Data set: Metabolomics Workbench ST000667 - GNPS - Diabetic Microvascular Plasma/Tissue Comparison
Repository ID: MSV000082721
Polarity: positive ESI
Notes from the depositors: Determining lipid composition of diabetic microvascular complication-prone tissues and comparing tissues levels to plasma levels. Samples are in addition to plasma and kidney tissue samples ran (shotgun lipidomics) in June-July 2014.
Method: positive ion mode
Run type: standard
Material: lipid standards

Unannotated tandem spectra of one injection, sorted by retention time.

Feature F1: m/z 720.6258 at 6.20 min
- MAJOR (>40%): 184.0740; 185.0769
- MODERATE (10-40%): 186.0786
- MINOR (<10%): 187.0835; 702.5912; 717.5933

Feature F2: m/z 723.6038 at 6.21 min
- MAJOR (>40%): 723.6013
- MODERATE (10-40%): 540.5380; 664.5312
- MINOR (<10%): 510.5205; 516.5115; 534.5207

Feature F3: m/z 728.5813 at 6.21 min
- MAJOR (>40%): 717.5906
- MODERATE (10-40%): 59.0627; 184.0738; 556.5050; 680.5005; 728.5786
- MINOR (<10%): 516.5132; 534.5135; 680.5287

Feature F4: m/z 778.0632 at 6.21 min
- MAJOR (>40%): 719.6016; 739.5735; 778.0661
- MODERATE (10-40%): 184.0741; 556.5093; 680.5034; 681.5087; 718.5178; 740.5763; 748.0586
- MINOR (<10%): 185.0764; 697.5014; 718.6025; 747.5534

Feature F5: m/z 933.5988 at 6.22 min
- MAJOR (>40%): 739.5721
- MODERATE (10-40%): 680.5035
- MINOR (<10%): 556.5084

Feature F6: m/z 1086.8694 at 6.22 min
- MAJOR (>40%): 717.5919; 739.5767; 893.2878
- MODERATE (10-40%): 253.0914; 893.2536; 1086.8662
- MINOR (<10%): 184.0737; 195.0360; 556.5044; 680.5165; 731.6127; 740.6034; 892.2749; 893.3401

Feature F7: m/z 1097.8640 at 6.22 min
- MAJOR (>40%): 739.5732; 1097.8665
- MODERATE (10-40%): 680.5094
- MINOR (<10%): 740.5598; 740.5807; 1037.5933

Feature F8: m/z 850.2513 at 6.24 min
- MAJOR (>40%): 355.0707; 371.1020; 429.0900; 445.1216; 815.2164; 850.2520
- MODERATE (10-40%): 223.0641; 267.0001; 281.0523; 297.0837; 341.0193; 503.1099; 519.1411; 577.1282

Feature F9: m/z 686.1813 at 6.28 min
- MAJOR (>40%): 355.0719; 371.1034; 686.1852
- MODERATE (10-40%): 223.0644; 281.0525; 297.0838; 429.0903
- MINOR (<10%): 207.0330; 225.0439; 267.0005; 299.0634; 341.0199; 373.0825; 669.1594

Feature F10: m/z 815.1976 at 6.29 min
- MAJOR (>40%): 355.0699
- MODERATE (10-40%): 281.0536; 429.0872; 503.1100; 577.1360
- MINOR (<10%): 221.0843; 267.0054; 285.0140; 299.0633; 341.0128; 415.0395; 517.3101; 798.2307; 799.1932

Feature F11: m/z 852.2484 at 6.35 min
- MAJOR (>40%): 852.2529
- MODERATE (10-40%): 355.0710; 356.0704; 357.0687; 371.1022; 373.1005; 447.1199; 817.2136
- MINOR (<10%): 281.0515; 372.1032; 429.0901; 431.0868; 445.1212; 446.1223

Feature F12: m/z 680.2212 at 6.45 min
- MAJOR (>40%): 680.2250
- MODERATE (10-40%): 281.0515; 415.0342; 503.1052
- MINOR (<10%): 59.0635; 147.0678; 149.0445; 221.0838; 299.0623; 326.9704; 341.0172; 355.0766; 400.9788; 663.1941

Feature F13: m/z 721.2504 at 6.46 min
- MAJOR (>40%): 721.2484
- MODERATE (10-40%): 59.0624; 626.0879
- MINOR (<10%): 184.0730; 451.0515; 474.9858; 476.0183; 537.0226; 538.0262; 556.9471; 557.0073; 606.0386; 616.9393; 617.0007

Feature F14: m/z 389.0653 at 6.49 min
- MAJOR (>40%): 195.0362
- MODERATE (10-40%): 116.9677; 371.0543
- MINOR (<10%): 134.9777; 152.9880; 389.0649

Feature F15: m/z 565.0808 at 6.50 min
- MAJOR (>40%): 371.0535
- MODERATE (10-40%): 195.0355; 329.0062
- MINOR (<10%): 116.9683; 268.9502; 310.9950; 353.0486; 565.0821

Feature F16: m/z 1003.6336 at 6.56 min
- MAJOR (>40%): 809.5972; 1003.6255
- MODERATE (10-40%): 195.0407; 253.0888; 809.4995; 809.5447; 921.4424; 943.4478; 943.4774; 943.5168; 945.5815; 959.4099; 983.4866
- MINOR (<10%): 808.5175

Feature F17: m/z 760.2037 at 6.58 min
- MAJOR (>40%): 355.0707; 371.1020; 760.2029
- MODERATE (10-40%): 281.0506; 341.0186; 429.0879; 445.1203
- MINOR (<10%): 223.0634; 266.9994; 285.0108; 297.0830; 299.0634; 359.0296; 373.0815

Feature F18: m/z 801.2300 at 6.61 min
- MAJOR (>40%): 801.2275
- MODERATE (10-40%): 59.0626
- MINOR (<10%): 217.0181; 222.0129; 223.0177; 411.0448; 412.0513; 579.5325; 580.5376; 602.5198; 607.0823; 700.4965

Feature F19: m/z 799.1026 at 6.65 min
- MAJOR (>40%): 217.0171; 411.0458
- MODERATE (10-40%): 605.0757; 799.1052
- MINOR (<10%): 393.0396; 579.5328; 580.5347; 581.5309; 581.5547; 582.5460; 587.0615

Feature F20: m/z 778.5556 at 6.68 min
- MAJOR (>40%): 371.1020; 579.5346
- MODERATE (10-40%): 281.0518; 341.0168; 355.0690; 429.0876; 445.1242; 743.6300; 778.5668
- MINOR (<10%): 223.0614; 267.0009; 297.0851; 519.1453; 743.1832

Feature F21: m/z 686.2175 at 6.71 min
- MAJOR (>40%): 355.0707; 686.2141
- MODERATE (10-40%): 281.0540; 371.1021; 429.0879; 445.1203
- MINOR (<10%): 207.0318; 223.0630; 267.0016; 297.0854; 341.0185; 359.0263; 503.1063; 577.1032

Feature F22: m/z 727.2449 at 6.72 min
- MAJOR (>40%): 727.2489
- MODERATE (10-40%): 59.0621; 579.5375
- MINOR (<10%): 113.0963; 195.0360; 253.2543; 430.0967; 472.9630; 504.1037; 602.1565; 646.9333; 662.2302; 686.9000; 708.9849

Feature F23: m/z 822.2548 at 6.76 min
- MAJOR (>40%): 355.0702; 371.1026; 491.0626; 637.0829
- MODERATE (10-40%): 59.0617; 281.0521; 341.0163; 415.0397; 429.0997; 475.0014; 489.0556; 563.0743; 565.0566; 627.9910

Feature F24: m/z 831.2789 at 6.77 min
- MAJOR (>40%): 831.2730
- MODERATE (10-40%): 619.0114
- MINOR (<10%): 59.0620; 441.9845; 516.9008; 617.9947; 618.9900; 726.9861; 744.4667; 770.9839; 773.5116; 813.0467; 813.0706

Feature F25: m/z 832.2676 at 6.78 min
- MAJOR (>40%): 832.2579
- MODERATE (10-40%): 355.0657
- MINOR (<10%): 59.0630; 281.0603; 309.0963; 383.1295; 415.0257; 489.0500; 503.1195; 522.8959; 619.0008; 620.0019; 772.1992; 797.2818

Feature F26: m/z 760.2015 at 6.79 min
- MAJOR (>40%): 355.0715; 371.1027; 445.1216; 760.2031
- MODERATE (10-40%): 223.0638; 267.0004; 281.0523; 341.0193; 429.0901
- MINOR (<10%): 285.0111; 297.0826; 299.0619; 359.0300; 373.0817

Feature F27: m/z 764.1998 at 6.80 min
- MAJOR (>40%): 579.5360; 764.2015
- MODERATE (10-40%): 357.0687; 373.1001
- MINOR (<10%): 355.0713; 356.0717; 358.0704; 359.0674; 371.1031; 372.1030; 374.1001; 375.0997; 431.0884; 447.1203

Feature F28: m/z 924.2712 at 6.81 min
- MAJOR (>40%): 355.0708; 371.1019; 429.0892; 445.1210; 889.2346; 924.2709
- MODERATE (10-40%): 223.0640; 266.9999; 281.0520; 297.0835; 341.0191; 503.1088; 519.1401
- MINOR (<10%): 651.1472

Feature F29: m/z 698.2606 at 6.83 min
- MAJOR (>40%): 698.2689
- MODERATE (10-40%): 147.0814; 161.0972; 281.0460; 355.0713; 429.0965; 443.1592; 445.1240; 517.1740
- MINOR (<10%): 129.0732; 221.0799; 281.0630; 341.0187; 371.0965

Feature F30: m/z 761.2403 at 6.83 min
- MAJOR (>40%): 355.0716; 356.0722; 371.1028; 372.1037
- MODERATE (10-40%): 223.0639; 267.0002; 281.0518; 282.0524; 341.0189; 342.0198; 429.0910; 430.0901; 445.1212; 446.1225

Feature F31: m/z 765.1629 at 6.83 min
- MAJOR (>40%): 765.1690
- MODERATE (10-40%): 579.5360; 580.5394
- MINOR (<10%): 356.0707; 357.0681; 358.0703; 359.0690; 371.1042; 372.1025; 373.1008; 374.1006; 375.0998; 376.0984; 448.1171

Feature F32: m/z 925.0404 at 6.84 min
- MAJOR (>40%): 355.0711; 356.0723; 371.1032; 372.1041; 429.0905; 430.0915; 445.1219; 446.1229; 890.2377
- MODERATE (10-40%): 281.0519; 341.0187; 342.0197; 504.1084; 520.1400

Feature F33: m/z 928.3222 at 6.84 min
- MAJOR (>40%): 355.0716; 356.0728; 357.0691; 371.1022; 372.1035; 373.1012; 431.0885; 447.1205; 893.2350
- MODERATE (10-40%): 358.0695; 374.1016; 429.0902; 430.0905; 432.0875

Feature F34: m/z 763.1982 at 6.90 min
- MAJOR (>40%): 763.2026
- MODERATE (10-40%): 355.0709; 356.0715; 357.0696; 358.0683; 371.1026; 372.1031; 373.1007; 374.1013
- MINOR (<10%): 223.0638; 281.0522; 430.0912; 431.0895; 432.0889

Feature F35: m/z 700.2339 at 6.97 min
- MAJOR (>40%): 355.0709; 700.2344
- MODERATE (10-40%): 281.0526; 341.0188; 371.1038; 429.0891; 445.1195; 503.1065; 519.1390
- MINOR (<10%): 223.0632; 266.9979; 580.5376; 593.1600; 602.5120

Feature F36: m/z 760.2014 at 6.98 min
- MAJOR (>40%): 760.2012
- MODERATE (10-40%): 355.0709; 371.1020; 429.0894
- MINOR (<10%): 207.0319; 223.0633; 266.9995; 281.0514; 297.0837; 299.0622; 341.0179; 373.0829; 445.1200; 447.0952

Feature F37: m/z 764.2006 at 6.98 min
- MAJOR (>40%): 579.5333; 764.1996
- MINOR (<10%): 357.0648; 359.0668; 371.1001; 372.1019; 373.1007; 374.1019

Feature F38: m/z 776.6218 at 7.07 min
- MAJOR (>40%): 776.6147
- MODERATE (10-40%): 198.0883; 768.6122
- MINOR (<10%): 184.0757; 281.0461; 355.0709; 371.1015; 503.0993; 579.5344; 580.5287; 601.5299; 709.5338; 716.4641; 725.5140

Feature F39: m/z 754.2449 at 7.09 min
- MAJOR (>40%): 754.2389
- MODERATE (10-40%): 355.0701
- MINOR (<10%): 221.0838; 266.9987; 281.0523; 285.0041; 299.0630; 341.0130; 400.9796; 415.0306; 489.0449; 489.0697; 577.1298; 737.2086

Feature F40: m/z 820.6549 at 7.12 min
- MAJOR (>40%): 762.5972
- MODERATE (10-40%): 184.0733; 820.6509

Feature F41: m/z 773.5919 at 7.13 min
- MAJOR (>40%): 762.5998
- MODERATE (10-40%): 184.0731; 725.5081; 773.5896
- MINOR (<10%): 579.5361; 601.5190; 763.6020

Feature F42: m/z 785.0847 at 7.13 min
- MAJOR (>40%): 601.5153; 725.5096
- MODERATE (10-40%): 146.9817; 579.5335; 726.5135; 785.0874
- MINOR (<10%): 455.2515; 580.5373; 602.5197

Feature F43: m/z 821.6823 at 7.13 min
- MAJOR (>40%): 763.6018
- MODERATE (10-40%): 184.0733
- MINOR (<10%): 762.6010

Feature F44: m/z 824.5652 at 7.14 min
- MAJOR (>40%): 766.6163; 824.5700
- MODERATE (10-40%): 451.2215; 532.3375; 554.3174; 608.5770; 763.6012; 765.5999; 802.5639
- MINOR (<10%): 184.0739; 186.0800; 473.2720; 492.3411; 786.5872

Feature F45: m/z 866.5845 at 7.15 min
- MAJOR (>40%): 784.5844; 866.5850
- MODERATE (10-40%): 725.5086
- MINOR (<10%): 579.5369; 601.5095

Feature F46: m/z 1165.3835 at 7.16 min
- MAJOR (>40%): 611.5898; 612.5930; 784.5812; 1165.3796
- MODERATE (10-40%): 610.5884; 613.5948
- MINOR (<10%): 59.0631; 579.5363; 601.5149; 725.5168; 785.5812

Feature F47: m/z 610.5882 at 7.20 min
- MAJOR (>40%): 59.0635; 610.5867
- MODERATE (10-40%): 534.5235
- MINOR (<10%): 264.2683; 552.5355; 608.6309

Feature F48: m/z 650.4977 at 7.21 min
- MAJOR (>40%): 650.5034
- MODERATE (10-40%): 334.2415; 352.2552
- MINOR (<10%): 394.2526; 394.2695; 394.2848; 542.4456; 572.4607; 590.4805; 602.4818; 632.4982; 632.5079; 648.4164

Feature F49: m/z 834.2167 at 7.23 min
- MAJOR (>40%): 834.2255
- MODERATE (10-40%): 355.0716; 371.1001; 429.0905; 445.1180
- MINOR (<10%): 184.0728; 223.0658; 266.9983; 281.0488; 341.0189; 359.0404; 373.0795; 503.1061; 519.1352

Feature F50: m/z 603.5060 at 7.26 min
- MAJOR (>40%): 59.0620; 550.6282; 586.4424
- MINOR (<10%): 215.1226; 456.3360

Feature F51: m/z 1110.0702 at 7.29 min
- MAJOR (>40%): 558.5427; 742.5321; 1110.0679
- MODERATE (10-40%): 579.5294
- MINOR (<10%): 557.5527; 601.5283; 699.4996; 720.5507; 758.5043; 851.4349; 899.5341; 1050.1702

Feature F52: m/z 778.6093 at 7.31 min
- MAJOR (>40%): 579.5336; 778.6072
- MODERATE (10-40%): 720.5527
- MINOR (<10%): 59.0630

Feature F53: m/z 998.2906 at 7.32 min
- MAJOR (>40%): 355.0705; 371.1016; 429.0890; 445.1205; 503.1079; 963.2532; 998.2875
- MODERATE (10-40%): 281.0516; 341.0188; 519.1396
- MINOR (<10%): 223.0642; 266.9995; 297.0833; 415.0373

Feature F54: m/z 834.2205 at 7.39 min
- MAJOR (>40%): 355.0708; 371.1022; 445.1211; 834.2194
- MODERATE (10-40%): 281.0517; 341.0187; 429.0895
- MINOR (<10%): 223.0638; 266.9996; 297.0829; 299.0619; 447.0997; 503.1074; 519.1387

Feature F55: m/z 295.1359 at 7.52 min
- MAJOR (>40%): 116.9682; 195.0360; 237.0827
- MINOR (<10%): 134.9793; 152.9911

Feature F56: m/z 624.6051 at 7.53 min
- MAJOR (>40%): 624.6015
- MODERATE (10-40%): 59.0642
- MINOR (<10%): 281.0507; 372.0524; 589.5374; 607.3397

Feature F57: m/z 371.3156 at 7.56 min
- MAJOR (>40%): 59.0629; 116.9687; 195.0356
- MODERATE (10-40%): 129.0541; 268.9511; 310.9995; 329.0054
- MINOR (<10%): 130.9662; 232.9836; 268.2661; 285.9025; 293.0041; 304.9781; 353.0544

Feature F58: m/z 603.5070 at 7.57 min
- MAJOR (>40%): 603.5076
- MODERATE (10-40%): 59.0626
- MINOR (<10%): 128.9565; 324.2830; 371.0417; 409.3271; 530.3761; 543.1935; 585.4340; 586.3307; 586.4351

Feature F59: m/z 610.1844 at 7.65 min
- MAJOR (>40%): 355.0709; 610.1841
- MODERATE (10-40%): 221.0841; 281.0517
- MINOR (<10%): 147.0648; 266.9987; 285.0107; 299.0633; 326.9666; 371.1023; 400.9859; 415.0379; 489.0529; 577.1272

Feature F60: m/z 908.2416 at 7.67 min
- MAJOR (>40%): 908.2380
- MODERATE (10-40%): 355.0698; 371.1015; 429.0887; 445.1199
- MINOR (<10%): 223.0625; 266.9984; 281.0508; 297.0837; 299.0616; 341.0172; 359.0295; 503.1060; 519.1361

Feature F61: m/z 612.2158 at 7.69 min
- MAJOR (>40%): 355.0720; 357.0686
- MODERATE (10-40%): 221.0841; 223.0822; 267.0006; 268.9947; 281.0517; 283.0503; 356.0717; 402.9841; 417.0400
- MINOR (<10%): 222.0841; 282.0516; 579.1254

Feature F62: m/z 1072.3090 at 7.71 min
- MAJOR (>40%): 355.0704; 371.1016; 429.0896; 445.1210; 1037.2723; 1072.3074
- MODERATE (10-40%): 281.0520; 341.0186; 503.1087; 519.1400; 577.1273
- MINOR (<10%): 297.0833; 415.0381; 1021.2401

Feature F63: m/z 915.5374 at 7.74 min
- MAJOR (>40%): 721.5048
- MODERATE (10-40%): 195.0346; 253.0885
- MINOR (<10%): 59.0619; 855.4988; 857.4609; 857.4919; 915.5413

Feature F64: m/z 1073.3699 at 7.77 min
- MAJOR (>40%): 355.0710; 356.0722; 371.1024; 372.1036; 429.0898; 430.0906; 445.1213; 446.1226; 1038.2738
- MODERATE (10-40%): 281.0521; 341.0189; 342.0196; 503.1092; 504.1091

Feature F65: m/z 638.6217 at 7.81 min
- MAJOR (>40%): 638.6172
- MODERATE (10-40%): 59.0623; 603.5298
- MINOR (<10%): 264.2666; 280.2892; 283.2623; 309.0459; 311.3077; 339.2858; 340.2941; 562.5562; 603.5470; 621.5462; 621.6166

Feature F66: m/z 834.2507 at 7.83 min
- MAJOR (>40%): 834.2491
- MODERATE (10-40%): 355.0695; 371.1018; 429.0901; 445.1223
- MINOR (<10%): 267.0005; 281.0538; 297.0851; 341.0161; 415.0348; 489.0319; 503.1082; 519.1329; 715.4607

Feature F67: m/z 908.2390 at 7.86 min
- MAJOR (>40%): 355.0713; 371.1027; 445.1215; 908.2391
- MODERATE (10-40%): 281.0521; 341.0191; 429.0902
- MINOR (<10%): 223.0640; 266.9995; 297.0830; 299.0627; 503.1080; 519.1404; 521.1179

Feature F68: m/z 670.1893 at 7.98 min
- MAJOR (>40%): 670.1873
- MODERATE (10-40%): 341.0183; 355.0681; 429.0874
- MINOR (<10%): 147.0636; 207.0319; 221.0829; 225.0461; 266.9997; 281.0519; 299.0606; 359.0335; 400.9786; 475.0028

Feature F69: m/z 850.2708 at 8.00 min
- MAJOR (>40%): 850.2689
- MODERATE (10-40%): 355.0709; 371.1008; 373.0997
- MINOR (<10%): 281.0484; 341.0179; 356.0698; 357.0655; 372.1031; 429.0910; 431.0894; 445.1211; 446.1208; 447.1163

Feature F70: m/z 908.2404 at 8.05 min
- MAJOR (>40%): 908.2391
- MODERATE (10-40%): 355.0704; 371.1023; 445.1190
- MINOR (<10%): 223.0638; 266.9981; 281.0507; 297.0808; 341.0190; 359.0260; 429.0887; 503.1063; 519.1373; 521.1114

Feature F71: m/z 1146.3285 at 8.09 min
- MAJOR (>40%): 371.1015; 429.0889; 445.1204; 1111.2905; 1146.3251
- MODERATE (10-40%): 281.0520; 341.0189; 355.0701; 503.1084; 519.1396
- MINOR (<10%): 221.0845; 297.0833; 577.1272; 1095.2600

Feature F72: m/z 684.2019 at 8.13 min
- MAJOR (>40%): 341.0189; 429.0894; 684.2020
- MODERATE (10-40%): 221.0845; 355.0709
- MINOR (<10%): 147.0653; 207.0325; 225.0430; 266.9993; 281.0518; 295.1035; 359.0291; 400.9847; 489.0558

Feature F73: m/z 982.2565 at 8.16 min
- MAJOR (>40%): 982.2541
- MODERATE (10-40%): 355.0701; 371.1006
- MINOR (<10%): 267.0028; 281.0515; 297.0843; 299.0619; 341.0169; 359.0285; 429.0906; 445.1194; 503.1050; 519.1395; 577.1369

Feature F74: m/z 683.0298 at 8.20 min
- MAJOR (>40%): 429.0884; 553.3270; 665.4597
- MODERATE (10-40%): 355.0681; 474.9572; 497.2667; 500.8541; 562.8647; 579.5317; 609.3791; 622.8851; 622.9754; 647.5948; 664.6166

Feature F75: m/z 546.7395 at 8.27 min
- MAJOR (>40%): 427.0099; 449.3922; 475.4024; 511.3885; 529.3630; 529.4570
- MODERATE (10-40%): 89.0598; 149.0620; 529.4879; 534.8386
- MINOR (<10%): 149.0534

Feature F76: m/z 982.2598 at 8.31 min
- MAJOR (>40%): 371.1022; 982.2570
- MODERATE (10-40%): 341.0183; 355.0709; 429.0891; 445.1210
- MINOR (<10%): 223.0637; 266.9991; 281.0516; 297.0829; 299.0627; 415.0369; 503.1079; 519.1385

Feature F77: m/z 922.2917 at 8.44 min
- MAJOR (>40%): 922.2985
- MODERATE (10-40%): 355.0690; 371.1053; 429.0877; 445.1223
- MINOR (<10%): 281.0504; 297.0805; 299.0645; 341.0173; 503.1072; 519.1309; 519.1522; 686.4294; 902.0588

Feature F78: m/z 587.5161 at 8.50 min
- MAJOR (>40%): 59.0625; 587.5201
- MODERATE (10-40%): 195.0335; 393.3028; 552.5075
- MINOR (<10%): 217.0227; 313.2792; 393.0803; 483.0995; 527.2327; 527.2587; 569.4574

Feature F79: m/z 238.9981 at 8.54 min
- MAJOR (>40%): 105.0288; 163.0747; 238.9999
- MODERATE (10-40%): 116.9657; 117.9745
- MINOR (<10%): 180.9751; 197.0388

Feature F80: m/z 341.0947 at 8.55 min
- MAJOR (>40%): 341.0921
- MODERATE (10-40%): 230.8815; 238.8711; 258.9442; 259.0636; 280.9409; 300.9514
- MINOR (<10%): 59.0661; 152.0614; 168.0616; 182.0723; 229.0463; 297.0894; 322.9190

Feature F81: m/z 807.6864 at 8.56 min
- MAJOR (>40%): 807.6860
- MODERATE (10-40%): 696.3113
- MINOR (<10%): 59.0624; 508.3977; 696.3484; 710.3373; 722.4739; 742.4078; 744.4541; 744.4863; 747.5160; 772.4402; 790.4677; 805.0851

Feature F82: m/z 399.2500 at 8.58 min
- MAJOR (>40%): 338.9585; 399.2500
- MODERATE (10-40%): 217.0237; 256.9622; 299.1592
- MINOR (<10%): 59.0636; 173.0992; 199.0827; 280.9330; 324.9876; 325.0071; 340.9524; 356.9833; 381.3249

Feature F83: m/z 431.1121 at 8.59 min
- MAJOR (>40%): 195.0356; 237.0833
- MODERATE (10-40%): 116.9675; 431.1130
- MINOR (<10%): 134.9773

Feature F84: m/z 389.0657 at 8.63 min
- MAJOR (>40%): 195.0361
- MODERATE (10-40%): 116.9682; 371.0573
- MINOR (<10%): 134.9786; 389.0652

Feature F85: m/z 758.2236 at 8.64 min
- MAJOR (>40%): 281.0516; 429.0896; 503.1075; 758.2205
- MODERATE (10-40%): 221.0848; 299.0627; 341.0188; 355.0710; 415.0374
- MINOR (<10%): 147.0661; 207.0328; 295.1038; 326.9666; 359.0291

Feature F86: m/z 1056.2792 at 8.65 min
- MAJOR (>40%): 1056.2750
- MODERATE (10-40%): 355.0709; 371.1023; 429.0894; 445.1208
- MINOR (<10%): 223.0641; 266.9990; 281.0511; 297.0829; 299.0615; 341.0182; 415.0379; 503.1077; 519.1387

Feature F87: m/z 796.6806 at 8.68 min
- MAJOR (>40%): 745.5146; 747.4912; 763.5305; 764.1842; 779.5721
- MODERATE (10-40%): 491.2936; 493.2173; 507.2513; 692.8113; 719.2762; 738.4294; 763.5074
- MINOR (<10%): 493.2334; 551.4972

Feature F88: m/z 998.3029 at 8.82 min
- MAJOR (>40%): 998.3105
- MODERATE (10-40%): 371.1015; 445.1256; 447.1179
- MINOR (<10%): 281.0603; 355.0746; 372.0999; 429.0858; 430.0928; 431.0849; 446.1176; 503.1027; 504.1148; 963.2532

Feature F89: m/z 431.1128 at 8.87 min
- MAJOR (>40%): 195.0356; 237.0826
- MODERATE (10-40%): 116.9678; 431.1127
- MINOR (<10%): 134.9781; 152.9897; 387.0107

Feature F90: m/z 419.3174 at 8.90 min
- MAJOR (>40%): 149.0228; 314.9832; 359.0316
- MODERATE (10-40%): 71.0905; 127.1467; 298.9565; 338.9709; 340.9381; 358.9260; 419.3119
- MINOR (<10%): 116.9696; 358.8792

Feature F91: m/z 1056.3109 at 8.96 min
- MAJOR (>40%): 1056.3103
- MODERATE (10-40%): 355.0685; 371.1019; 445.1215
- MINOR (<10%): 221.0842; 266.9952; 281.0512; 341.0189; 359.0285; 429.0891; 503.1103; 519.1379; 844.0352; 1039.2338
